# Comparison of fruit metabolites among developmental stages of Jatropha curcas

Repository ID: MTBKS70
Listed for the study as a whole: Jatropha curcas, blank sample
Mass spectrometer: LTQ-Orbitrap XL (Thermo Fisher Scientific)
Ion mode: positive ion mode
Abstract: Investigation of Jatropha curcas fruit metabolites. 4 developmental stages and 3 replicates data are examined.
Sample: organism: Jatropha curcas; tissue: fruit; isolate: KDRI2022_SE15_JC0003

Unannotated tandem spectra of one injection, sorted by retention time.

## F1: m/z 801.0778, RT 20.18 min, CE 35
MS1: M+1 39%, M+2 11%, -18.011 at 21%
S (above 50% of base peak)	337.047
M (10-50%)	275.059 302.961 319.070 320.952 338.186 339.026 782.924
W (below 10%)	247.165 259.124 273.032 277.099 463.007 465.130

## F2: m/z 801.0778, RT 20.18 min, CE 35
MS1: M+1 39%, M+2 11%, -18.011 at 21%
S (above 50% of base peak)	337.003 339.065
M (10-50%)	275.014 303.025 318.991 320.924 338.141 465.095 782.919
W (below 10%)	247.119 277.033 340.031 445.012 462.967

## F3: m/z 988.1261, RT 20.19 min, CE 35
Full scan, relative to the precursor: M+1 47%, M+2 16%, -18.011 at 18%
S (above 50% of base peak)	800.980
W (below 10%)	798.896 801.980

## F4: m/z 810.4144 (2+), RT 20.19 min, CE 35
S (above 50% of base peak)	679.792 680.450 736.283 736.985 802.008
M (10-50%)	665.888 722.577 788.192 801.308 1065.496 1164.457 1165.495 1221.438 1222.496

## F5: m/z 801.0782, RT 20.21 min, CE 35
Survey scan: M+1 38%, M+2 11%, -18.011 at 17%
S (above 50% of base peak)	337.009
M (10-50%)	275.092 303.019 319.114 320.938 338.168 339.073 783.060
W (below 10%)	247.052 259.123 273.187 277.152 463.117 465.151

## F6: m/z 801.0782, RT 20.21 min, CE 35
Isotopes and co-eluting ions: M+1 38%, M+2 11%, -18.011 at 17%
S (above 50% of base peak)	337.030
M (10-50%)	275.082 303.039 319.046 320.996 338.276 339.063 782.938
W (below 10%)	247.025 273.088 277.048 340.023 463.037 465.097

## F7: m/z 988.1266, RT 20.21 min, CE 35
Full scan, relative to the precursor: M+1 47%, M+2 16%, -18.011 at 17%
S (above 50% of base peak)	800.937
W (below 10%)	801.970

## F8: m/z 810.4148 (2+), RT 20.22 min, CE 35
S (above 50% of base peak)	680.041 736.315 737.029 802.030
M (10-50%)	666.022 680.951 722.588 788.172 793.091 801.406 1065.442 1164.479 1165.521 1221.555

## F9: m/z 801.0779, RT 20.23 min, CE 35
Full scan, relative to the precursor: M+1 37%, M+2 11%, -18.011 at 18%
S (above 50% of base peak)	337.084
M (10-50%)	275.011 303.043 319.042 320.997 338.158 339.075 782.942
W (below 10%)	247.055 273.074 277.154 444.983 463.119 465.099

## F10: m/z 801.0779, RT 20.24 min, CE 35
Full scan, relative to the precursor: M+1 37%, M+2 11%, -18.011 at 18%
S (above 50% of base peak)	337.048
M (10-50%)	275.078 302.967 319.064 321.017 338.057 339.008 783.034
W (below 10%)	247.146 277.155 340.121 428.977 463.153 465.051

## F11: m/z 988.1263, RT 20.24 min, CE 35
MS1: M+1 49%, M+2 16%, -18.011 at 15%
S (above 50% of base peak)	800.951
W (below 10%)	802.055

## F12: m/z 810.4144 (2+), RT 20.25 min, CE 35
S (above 50% of base peak)	736.539
M (10-50%)	679.826 680.454 722.568 787.879 801.787 1164.473 1165.567
W (below 10%)	665.766 737.458 788.595 802.553 1065.420 1221.467
